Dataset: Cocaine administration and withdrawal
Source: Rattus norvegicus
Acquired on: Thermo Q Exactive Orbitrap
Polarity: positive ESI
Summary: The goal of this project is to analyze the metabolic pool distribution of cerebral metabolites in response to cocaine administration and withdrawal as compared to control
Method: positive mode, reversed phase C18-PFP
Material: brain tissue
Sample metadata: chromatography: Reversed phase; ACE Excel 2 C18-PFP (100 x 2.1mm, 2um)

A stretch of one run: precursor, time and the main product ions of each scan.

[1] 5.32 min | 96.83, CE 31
    55.12 Th / 91
    69.08 Th / 100
    79.19 Th / 9

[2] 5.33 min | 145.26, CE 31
    85.09 Th / 100
    86.06 Th / 7
    103.14 Th / 5
    127.06 Th / 45

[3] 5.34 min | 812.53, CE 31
    503.64 Th / 11
    506.52 Th / 28
    524.36 Th / 73
    528.38 Th / 100
    542.24 Th / 16
    552.33 Th / 28
    629.55 Th / 14
    685.43 Th / 11
    752.07 Th / 27
    759.60 Th / 12
    766.96 Th / 14
    780.72 Th / 14
    793.76 Th / 21
    795.78 Th / 32

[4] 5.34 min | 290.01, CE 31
    214.89 Th / 14
    227.16 Th / 11
    231.14 Th / 7
    233.09 Th / 8
    242.97 Th / 12
    243.94 Th / 11
    247.08 Th / 8
    257.02 Th / 26
    258.03 Th / 16
    261.06 Th / 13
    271.16 Th / 46
    272.28 Th / 55
    273.15 Th / 100
    274.36 Th / 8

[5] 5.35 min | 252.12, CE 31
    157.17 Th / 3
    177.05 Th / 5
    191.13 Th / 6
    193.20 Th / 3
    204.74 Th / 3
    207.10 Th / 5
    208.98 Th / 4
    219.14 Th / 3
    222.99 Th / 100
    224.12 Th / 11
    225.03 Th / 3
    233.17 Th / 11
    234.18 Th / 9
    235.23 Th / 3

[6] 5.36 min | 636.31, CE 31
    308.35 Th / 89
    309.40 Th / 30
    310.37 Th / 92
    326.24 Th / 17
    349.63 Th / 19
    377.39 Th / 84
    579.43 Th / 74
    600.06 Th / 18
    603.35 Th / 57
    604.36 Th / 27
    616.82 Th / 75
    617.64 Th / 56
    618.56 Th / 100
    619.63 Th / 36

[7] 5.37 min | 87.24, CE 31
    55.07 Th / 100
    57.20 Th / 10
    69.09 Th / 88

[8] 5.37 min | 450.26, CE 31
    144.44 Th / 3
    145.14 Th / 17
    216.75 Th / 15
    288.38 Th / 5
    288.99 Th / 32
    360.98 Th / 8
    432.93 Th / 100

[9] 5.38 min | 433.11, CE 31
    178.75 Th / 23
    282.83 Th / 31
    355.93 Th / 32
    358.19 Th / 24
    361.19 Th / 29
    372.97 Th / 100
    386.97 Th / 29
    400.00 Th / 58
    401.04 Th / 44
    402.06 Th / 34
    402.75 Th / 24
    414.60 Th / 34
    415.40 Th / 94
    418.77 Th / 22

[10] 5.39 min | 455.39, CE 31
    144.89 Th / 10
    146.81 Th / 9
    148.26 Th / 9
    290.64 Th / 26
    291.75 Th / 13
    292.94 Th / 8
    360.17 Th / 11
    364.60 Th / 20
    383.36 Th / 16
    393.73 Th / 11
    412.21 Th / 11
    436.30 Th / 24
    437.14 Th / 100
    455.50 Th / 45

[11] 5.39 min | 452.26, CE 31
    144.99 Th / 9
    146.00 Th / 4
    216.88 Th / 8
    217.89 Th / 4
    288.92 Th / 12
    289.93 Th / 23
    291.08 Th / 2
    361.91 Th / 6
    433.91 Th / 100
    435.08 Th / 9

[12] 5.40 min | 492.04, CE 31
    381.31 Th / 31
    416.39 Th / 21
    419.56 Th / 16
    427.08 Th / 27
    431.33 Th / 21
    432.36 Th / 29
    444.63 Th / 33
    458.99 Th / 100
    460.18 Th / 30
    473.20 Th / 60
    474.24 Th / 71
    475.23 Th / 25
    481.67 Th / 18
    482.56 Th / 16

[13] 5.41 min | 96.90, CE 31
    55.25 Th / 57
    69.01 Th / 62
    79.13 Th / 100

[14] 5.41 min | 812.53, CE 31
    493.16 Th / 33
    506.35 Th / 59
    524.14 Th / 100
    526.27 Th / 44
    528.25 Th / 92
    552.48 Th / 61
    569.37 Th / 38
    751.33 Th / 33
    770.26 Th / 39
    779.59 Th / 81
    793.19 Th / 59
    794.19 Th / 59
    795.17 Th / 57
    798.05 Th / 61

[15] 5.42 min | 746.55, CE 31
    292.86 Th / 13
    449.28 Th / 14
    482.48 Th / 22
    598.59 Th / 16
    672.62 Th / 100
    673.69 Th / 28
    688.71 Th / 12
    690.60 Th / 13
    710.17 Th / 14
    713.11 Th / 13
    714.11 Th / 16
    715.14 Th / 14
    727.48 Th / 23
    729.34 Th / 14

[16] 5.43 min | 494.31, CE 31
    184.07 Th / 39
    476.35 Th / 100

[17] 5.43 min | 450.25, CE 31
    144.42 Th / 4
    145.05 Th / 19
    216.32 Th / 9
    216.98 Th / 8
    288.25 Th / 6
    288.95 Th / 41
    360.39 Th / 2
    361.03 Th / 7
    432.39 Th / 21
    433.05 Th / 100

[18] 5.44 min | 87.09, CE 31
    55.13 Th / 100
    57.18 Th / 7
    69.08 Th / 64

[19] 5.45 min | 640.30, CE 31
    337.21 Th / 2
    513.42 Th / 3
    538.47 Th / 5
    553.38 Th / 5
    556.22 Th / 62
    583.41 Th / 2
    586.33 Th / 10
    603.61 Th / 7
    604.28 Th / 48
    622.19 Th / 100

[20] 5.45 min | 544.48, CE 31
    184.16 Th / 29
    526.34 Th / 100
    527.38 Th / 5

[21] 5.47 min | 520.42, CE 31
    184.10 Th / 36
    391.20 Th / 3
    502.39 Th / 100
    503.31 Th / 5

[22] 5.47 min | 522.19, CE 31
    216.13 Th / 5
    216.79 Th / 10
    288.33 Th / 7
    289.00 Th / 43
    360.97 Th / 12
    432.41 Th / 2
    433.07 Th / 9
    503.44 Th / 7
    504.93 Th / 100

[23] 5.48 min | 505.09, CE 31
    272.94 Th / 57
    319.37 Th / 19
    444.83 Th / 35
    449.43 Th / 20
    459.58 Th / 22
    460.51 Th / 21
    462.37 Th / 30
    472.38 Th / 40
    473.25 Th / 67
    475.37 Th / 31
    486.08 Th / 40
    487.31 Th / 100
    488.31 Th / 36
    493.90 Th / 21

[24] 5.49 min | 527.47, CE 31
    155.29 Th / 7
    264.69 Th / 6
    289.61 Th / 16
    292.40 Th / 23
    327.15 Th / 13
    355.29 Th / 13
    365.26 Th / 6
    435.62 Th / 8
    483.42 Th / 6
    491.40 Th / 11
    509.05 Th / 100
    510.30 Th / 13
    511.93 Th / 6
    527.44 Th / 58

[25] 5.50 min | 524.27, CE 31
    216.52 Th / 6
    217.22 Th / 4
    217.87 Th / 3
    288.98 Th / 22
    289.97 Th / 20
    360.55 Th / 3
    361.38 Th / 5
    362.05 Th / 6
    433.20 Th / 4
    434.05 Th / 6
    505.96 Th / 100
    507.14 Th / 7

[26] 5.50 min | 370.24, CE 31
    123.06 Th / 19
    177.21 Th / 42
    191.33 Th / 20
    229.34 Th / 17
    243.22 Th / 32
    261.17 Th / 24
    281.34 Th / 22
    311.09 Th / 83
    313.37 Th / 63
    323.29 Th / 46
    335.14 Th / 33
    337.27 Th / 61
    351.43 Th / 34
    352.97 Th / 100

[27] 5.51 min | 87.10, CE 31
    55.08 Th / 100
    57.12 Th / 10
    69.15 Th / 75
    87.13 Th / 3

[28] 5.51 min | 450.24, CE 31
    144.56 Th / 6
    145.20 Th / 13
    215.91 Th / 4
    216.84 Th / 12
    288.94 Th / 40
    361.21 Th / 6
    416.67 Th / 3
    417.40 Th / 9
    418.34 Th / 4
    419.35 Th / 4
    431.38 Th / 7
    432.91 Th / 100
    438.26 Th / 5
    440.51 Th / 3

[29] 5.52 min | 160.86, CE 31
    114.13 Th / 3
    115.13 Th / 3
    117.12 Th / 5
    118.20 Th / 5
    119.18 Th / 2
    128.03 Th / 8
    129.03 Th / 100
    132.15 Th / 2
    133.20 Th / 3
    142.07 Th / 6
    143.04 Th / 17
    144.13 Th / 2

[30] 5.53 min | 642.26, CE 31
    540.26 Th / 7
    558.30 Th / 61
    588.32 Th / 9
    606.12 Th / 40
    624.15 Th / 100

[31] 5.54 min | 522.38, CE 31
    177.06 Th / 3
    184.14 Th / 62
    216.64 Th / 8
    288.34 Th / 5
    289.00 Th / 30
    360.36 Th / 2
    361.08 Th / 7
    433.09 Th / 7
    504.02 Th / 13
    504.87 Th / 100

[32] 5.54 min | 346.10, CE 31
    284.99 Th / 8
    311.26 Th / 24
    312.97 Th / 16
    315.20 Th / 3
    327.23 Th / 4
    328.62 Th / 20
    329.26 Th / 100
    330.62 Th / 2

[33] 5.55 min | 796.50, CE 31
    314.16 Th / 4
    443.99 Th / 6
    510.38 Th / 9
    613.66 Th / 3
    721.15 Th / 5
    726.11 Th / 3
    735.43 Th / 100
    736.58 Th / 37
    737.47 Th / 14
    750.24 Th / 3
    752.19 Th / 3
    764.44 Th / 4
    777.28 Th / 4
    794.93 Th / 3

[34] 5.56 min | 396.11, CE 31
    203.17 Th / 3
    269.35 Th / 16
    287.23 Th / 45
    361.26 Th / 12
    379.25 Th / 100

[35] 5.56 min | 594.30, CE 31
    215.86 Th / 3
    216.74 Th / 13
    288.37 Th / 11
    289.11 Th / 65
    360.97 Th / 23
    431.63 Th / 2
    432.82 Th / 25
    503.91 Th / 3
    505.07 Th / 16
    576.35 Th / 14
    577.06 Th / 100

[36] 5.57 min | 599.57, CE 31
    273.65 Th / 13
    290.48 Th / 18
    325.16 Th / 27
    339.27 Th / 14
    471.18 Th / 14
    501.44 Th / 14
    527.63 Th / 24
    549.22 Th / 14
    563.45 Th / 29
    564.26 Th / 12
    580.43 Th / 12
    581.09 Th / 100
    582.30 Th / 21
    599.52 Th / 45

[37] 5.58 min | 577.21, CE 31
    265.07 Th / 39
    396.47 Th / 37
    430.61 Th / 29
    503.26 Th / 29
    517.10 Th / 34
    520.26 Th / 100
    521.29 Th / 41
    530.20 Th / 33
    544.20 Th / 96
    545.36 Th / 73
    558.34 Th / 55
    559.28 Th / 48
    560.45 Th / 32
    562.49 Th / 44

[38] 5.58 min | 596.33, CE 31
    216.78 Th / 7
    217.84 Th / 3
    288.25 Th / 5
    289.01 Th / 35
    289.96 Th / 25
    360.97 Th / 9
    361.99 Th / 10
    433.11 Th / 10
    433.93 Th / 13
    504.95 Th / 8
    506.09 Th / 11
    577.20 Th / 41
    578.09 Th / 100
    579.16 Th / 4

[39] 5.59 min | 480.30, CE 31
    308.46 Th / 2
    339.29 Th / 84
    419.14 Th / 8
    446.98 Th / 3
    462.20 Th / 100

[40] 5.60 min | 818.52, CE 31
    635.55 Th / 2
    759.44 Th / 100

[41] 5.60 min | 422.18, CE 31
    215.14 Th / 9
    267.26 Th / 6
    295.34 Th / 18
    313.31 Th / 20
    320.02 Th / 7
    375.48 Th / 7
    377.28 Th / 5
    389.34 Th / 25
    390.40 Th / 14
    391.16 Th / 9
    392.09 Th / 7
    403.46 Th / 20
    404.62 Th / 10
    405.42 Th / 100

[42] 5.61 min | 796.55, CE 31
    329.74 Th / 3
    510.40 Th / 6
    589.60 Th / 2
    613.21 Th / 2
    734.74 Th / 3
    735.44 Th / 100
    736.63 Th / 43
    737.50 Th / 14

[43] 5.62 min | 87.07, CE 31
    55.15 Th / 100
    57.13 Th / 9
    69.05 Th / 72

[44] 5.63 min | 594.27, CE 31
    215.86 Th / 3
    216.81 Th / 14
    288.88 Th / 74
    359.86 Th / 5
    360.84 Th / 26
    432.35 Th / 9
    433.01 Th / 20
    503.96 Th / 2
    504.88 Th / 16
    561.47 Th / 9
    562.50 Th / 4
    576.50 Th / 29
    577.12 Th / 100

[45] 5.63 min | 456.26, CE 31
    439.08 Th / 100

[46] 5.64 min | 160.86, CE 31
    114.13 Th / 2
    117.17 Th / 2
    118.05 Th / 3
    128.04 Th / 6
    129.01 Th / 100
    133.18 Th / 2
    142.07 Th / 3
    143.13 Th / 12
    144.14 Th / 2

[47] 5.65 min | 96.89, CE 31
    55.10 Th / 100
    67.29 Th / 17
    69.08 Th / 46
    79.00 Th / 26
    97.22 Th / 24

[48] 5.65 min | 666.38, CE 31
    216.61 Th / 14
    288.47 Th / 16
    289.12 Th / 63
    359.09 Th / 2
    360.83 Th / 33
    431.30 Th / 10
    432.16 Th / 4
    432.92 Th / 28
    504.04 Th / 5
    504.86 Th / 22
    577.01 Th / 13
    649.03 Th / 100

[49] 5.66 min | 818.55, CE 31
    759.44 Th / 100
    760.41 Th / 2

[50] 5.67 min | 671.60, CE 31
    215.86 Th / 22
    291.10 Th / 22
    359.34 Th / 24
    417.14 Th / 59
    432.05 Th / 29
    434.24 Th / 37
    435.94 Th / 28
    573.11 Th / 16
    575.31 Th / 20
    599.41 Th / 72
    600.49 Th / 76
    639.46 Th / 18
    652.96 Th / 100
    654.57 Th / 37

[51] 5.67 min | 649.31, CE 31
    321.29 Th / 45
    543.57 Th / 35
    570.09 Th / 29
    575.28 Th / 36
    577.23 Th / 22
    588.11 Th / 28
    603.62 Th / 36
    605.14 Th / 56
    616.73 Th / 53
    617.46 Th / 44
    621.27 Th / 35
    630.02 Th / 100
    631.00 Th / 75
    640.10 Th / 27

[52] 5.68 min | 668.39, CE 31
    216.89 Th / 8
    288.93 Th / 45
    289.96 Th / 30
    360.88 Th / 18
    361.97 Th / 13
    433.02 Th / 13
    433.98 Th / 20
    504.18 Th / 4
    504.92 Th / 6
    505.85 Th / 20
    577.25 Th / 6
    577.98 Th / 10
    649.41 Th / 22
    650.09 Th / 100

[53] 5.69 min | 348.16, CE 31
    277.17 Th / 2
    329.25 Th / 3
    331.02 Th / 100
    343.30 Th / 2

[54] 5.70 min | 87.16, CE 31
    55.05 Th / 100
    57.16 Th / 10
    69.13 Th / 57

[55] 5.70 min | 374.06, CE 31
    297.26 Th / 10
    300.39 Th / 10
    313.00 Th / 15
    327.28 Th / 13
    339.20 Th / 24
    341.11 Th / 100
    342.82 Th / 15
    345.20 Th / 26
    347.01 Th / 10
    352.99 Th / 9
    355.12 Th / 40
    356.15 Th / 37
    357.11 Th / 71
    358.34 Th / 11

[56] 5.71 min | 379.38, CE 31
    145.03 Th / 8
    210.25 Th / 4
    216.31 Th / 9
    217.21 Th / 6
    288.51 Th / 7
    289.17 Th / 17
    290.01 Th / 4
    319.43 Th / 6
    343.20 Th / 7
    346.44 Th / 19
    347.18 Th / 6
    360.98 Th / 100
    362.06 Th / 28
    364.41 Th / 6

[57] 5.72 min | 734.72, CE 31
    471.06 Th / 52
    589.63 Th / 28
    659.32 Th / 29
    673.68 Th / 26
    674.78 Th / 51
    687.58 Th / 42
    688.83 Th / 28
    689.60 Th / 34
    701.37 Th / 92
    702.53 Th / 40
    715.37 Th / 100
    716.21 Th / 37
    717.17 Th / 54
    717.79 Th / 31

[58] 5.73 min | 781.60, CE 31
    598.62 Th / 3
    722.51 Th / 100
    723.48 Th / 22

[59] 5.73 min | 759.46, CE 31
    281.15 Th / 6
    283.34 Th / 4
    448.37 Th / 4
    459.78 Th / 3
    463.33 Th / 5
    629.91 Th / 3
    658.77 Th / 3
    682.42 Th / 13
    698.27 Th / 29
    699.22 Th / 2
    725.59 Th / 5
    740.38 Th / 7
    741.45 Th / 100
    742.19 Th / 4

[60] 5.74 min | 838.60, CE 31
    506.41 Th / 6
    524.30 Th / 11
    554.36 Th / 13
    572.26 Th / 3
    653.48 Th / 7
    765.75 Th / 3
    776.57 Th / 22
    777.44 Th / 100
    778.46 Th / 25
    779.44 Th / 3
    805.55 Th / 3
    806.28 Th / 3
    819.18 Th / 6
    819.91 Th / 4

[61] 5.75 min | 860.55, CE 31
    677.53 Th / 11
    801.46 Th / 100
    802.55 Th / 5

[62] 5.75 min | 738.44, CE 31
    288.34 Th / 17
    288.99 Th / 83
    359.53 Th / 3
    360.80 Th / 38
    431.52 Th / 4
    432.78 Th / 44
    503.80 Th / 7
    504.92 Th / 34
    575.76 Th / 4
    576.92 Th / 22
    647.92 Th / 3
    648.97 Th / 16
    720.26 Th / 11
    721.07 Th / 100

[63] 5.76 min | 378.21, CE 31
    181.01 Th / 17
    216.39 Th / 20
    225.13 Th / 20
    289.06 Th / 29
    294.09 Th / 16
    319.20 Th / 21
    322.43 Th / 14
    331.30 Th / 15
    345.28 Th / 14
    347.20 Th / 64
    349.08 Th / 14
    359.48 Th / 19
    360.54 Th / 51
    361.18 Th / 100

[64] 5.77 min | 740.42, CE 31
    288.92 Th / 69
    289.96 Th / 14
    360.83 Th / 32
    361.92 Th / 8
    432.96 Th / 33
    434.09 Th / 9
    504.90 Th / 30
    506.10 Th / 9
    576.94 Th / 18
    578.04 Th / 8
    649.25 Th / 9
    720.42 Th / 10
    721.12 Th / 100
    722.13 Th / 51

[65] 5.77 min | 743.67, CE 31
    289.24 Th / 16
    291.37 Th / 12
    311.10 Th / 14
    361.59 Th / 13
    434.33 Th / 15
    435.20 Th / 18
    580.10 Th / 14
    601.26 Th / 12
    608.06 Th / 13
    672.56 Th / 15
    707.57 Th / 13
    711.59 Th / 23
    724.91 Th / 100
    726.21 Th / 27

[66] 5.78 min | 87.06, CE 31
    55.04 Th / 100
    57.16 Th / 12
    59.15 Th / 2
    69.08 Th / 74

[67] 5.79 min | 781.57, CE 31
    598.59 Th / 3
    722.46 Th / 100
    723.52 Th / 16

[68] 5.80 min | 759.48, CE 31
    681.97 Th / 5
    682.65 Th / 5
    685.42 Th / 3
    725.51 Th / 4
    726.47 Th / 3
    741.40 Th / 100

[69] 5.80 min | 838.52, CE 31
    506.45 Th / 51
    524.50 Th / 61
    554.37 Th / 100
    589.82 Th / 15
    614.34 Th / 13
    773.87 Th / 19
    777.28 Th / 18
    802.78 Th / 13
    805.19 Th / 21
    806.55 Th / 25
    814.71 Th / 16
    819.60 Th / 16
    836.57 Th / 27
    838.74 Th / 13

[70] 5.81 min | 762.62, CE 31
    302.62 Th / 5
    431.16 Th / 3
    478.47 Th / 12
    505.32 Th / 6
    506.24 Th / 10
    524.14 Th / 3
    524.96 Th / 5
    683.72 Th / 4
    700.56 Th / 3
    717.90 Th / 3
    729.86 Th / 4
    742.54 Th / 100
    743.58 Th / 14
    744.73 Th / 6

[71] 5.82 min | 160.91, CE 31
    118.14 Th / 3
    128.18 Th / 4
    129.02 Th / 100
    142.12 Th / 2
    143.13 Th / 6

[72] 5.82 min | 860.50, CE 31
    677.56 Th / 10
    801.48 Th / 100
    802.47 Th / 2

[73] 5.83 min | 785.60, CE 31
    579.48 Th / 2
    601.40 Th / 7
    602.52 Th / 3
    723.45 Th / 3
    724.66 Th / 29
    725.44 Th / 100
    726.43 Th / 34
    727.43 Th / 3
    767.43 Th / 6

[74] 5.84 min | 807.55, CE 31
    624.64 Th / 4
    748.47 Th / 100
    749.51 Th / 14

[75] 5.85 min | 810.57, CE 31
    605.66 Th / 3
    625.48 Th / 4
    626.91 Th / 3
    627.54 Th / 14
    628.55 Th / 3
    748.67 Th / 11
    749.57 Th / 90
    750.91 Th / 58
    751.55 Th / 100
    752.46 Th / 24

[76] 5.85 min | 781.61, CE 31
    598.59 Th / 3
    722.44 Th / 100
    723.48 Th / 22

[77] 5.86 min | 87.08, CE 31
    55.05 Th / 100
    57.17 Th / 10
    69.13 Th / 63

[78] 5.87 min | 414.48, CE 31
    225.05 Th / 13
    295.46 Th / 14
    301.17 Th / 100
    302.26 Th / 14
    305.22 Th / 16
    313.27 Th / 15
    321.37 Th / 13
    327.42 Th / 12
    369.36 Th / 18
    371.28 Th / 35
    381.42 Th / 14
    383.24 Th / 13
    384.92 Th / 13
    397.13 Th / 37

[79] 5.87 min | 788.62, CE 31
    478.52 Th / 8
    504.50 Th / 18
    506.32 Th / 10
    524.43 Th / 14
    563.39 Th / 5
    604.70 Th / 6
    659.31 Th / 9
    675.58 Th / 8
    726.44 Th / 22
    727.43 Th / 100
    728.35 Th / 46
    768.48 Th / 87
    769.59 Th / 24
    770.65 Th / 9

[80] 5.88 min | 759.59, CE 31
    281.14 Th / 14
    419.28 Th / 4
    428.86 Th / 5
    430.12 Th / 4
    439.28 Th / 5
    496.38 Th / 4
    595.24 Th / 4
    617.01 Th / 4
    653.54 Th / 5
    726.81 Th / 7
    727.45 Th / 10
    740.10 Th / 5
    741.41 Th / 100
    742.43 Th / 4

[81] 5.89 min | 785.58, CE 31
    394.41 Th / 2
    579.34 Th / 3
    601.53 Th / 6
    602.52 Th / 3
    708.60 Th / 2
    723.36 Th / 4
    724.57 Th / 40
    725.46 Th / 100
    726.44 Th / 34
    727.38 Th / 3
    767.01 Th / 9
    767.64 Th / 28

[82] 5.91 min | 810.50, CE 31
    605.59 Th / 3
    627.53 Th / 12
    628.62 Th / 3
    748.71 Th / 2
    749.51 Th / 15
    750.87 Th / 14
    751.48 Th / 100
    752.44 Th / 25

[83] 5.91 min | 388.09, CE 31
    262.96 Th / 7
    312.46 Th / 13
    326.98 Th / 17
    329.04 Th / 13
    341.23 Th / 10
    342.50 Th / 10
    344.66 Th / 9
    355.14 Th / 21
    356.12 Th / 20
    357.20 Th / 17
    359.08 Th / 45
    369.23 Th / 17
    370.48 Th / 19
    371.21 Th / 100

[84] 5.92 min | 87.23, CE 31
    55.05 Th / 100
    57.14 Th / 10
    69.08 Th / 61
    87.12 Th / 2

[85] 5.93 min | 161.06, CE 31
    128.10 Th / 3
    129.01 Th / 100
    143.07 Th / 5

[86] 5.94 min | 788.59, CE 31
    255.21 Th / 14
    393.18 Th / 71
    504.34 Th / 71
    506.68 Th / 36
    524.25 Th / 47
    598.06 Th / 24
    604.95 Th / 16
    624.65 Th / 21
    639.21 Th / 12
    709.39 Th / 28
    722.02 Th / 42
    758.35 Th / 20
    768.38 Th / 100
    770.39 Th / 14

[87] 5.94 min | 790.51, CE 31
    353.29 Th / 12
    504.37 Th / 100
    506.34 Th / 25
    507.51 Th / 38
    524.30 Th / 71
    525.40 Th / 19
    526.44 Th / 36
    548.02 Th / 15
    607.65 Th / 13
    745.87 Th / 20
    765.90 Th / 16
    770.35 Th / 22
    771.70 Th / 19
    772.66 Th / 28

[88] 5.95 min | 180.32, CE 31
    116.09 Th / 7
    132.19 Th / 6
    133.08 Th / 67
    134.10 Th / 100
    135.17 Th / 24
    138.11 Th / 13
    151.06 Th / 6
    152.07 Th / 2
    161.22 Th / 5
    162.15 Th / 7
    163.06 Th / 14
    164.18 Th / 2

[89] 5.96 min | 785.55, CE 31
    373.17 Th / 5
    604.77 Th / 13
    613.52 Th / 6
    657.43 Th / 5
    673.62 Th / 5
    703.63 Th / 9
    704.95 Th / 5
    725.02 Th / 9
    737.04 Th / 6
    741.28 Th / 9
    753.40 Th / 5
    763.50 Th / 7
    766.92 Th / 53
    767.56 Th / 100

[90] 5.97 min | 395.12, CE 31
    153.07 Th / 100
    263.91 Th / 2
    264.76 Th / 26

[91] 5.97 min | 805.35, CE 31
    504.47 Th / 100
    506.47 Th / 99
    664.01 Th / 81
    664.70 Th / 21
    667.70 Th / 28
    704.01 Th / 20
    747.34 Th / 20
    760.29 Th / 84
    761.90 Th / 34
    775.21 Th / 62
    776.04 Th / 50
    780.86 Th / 25
    787.03 Th / 21
    794.47 Th / 22
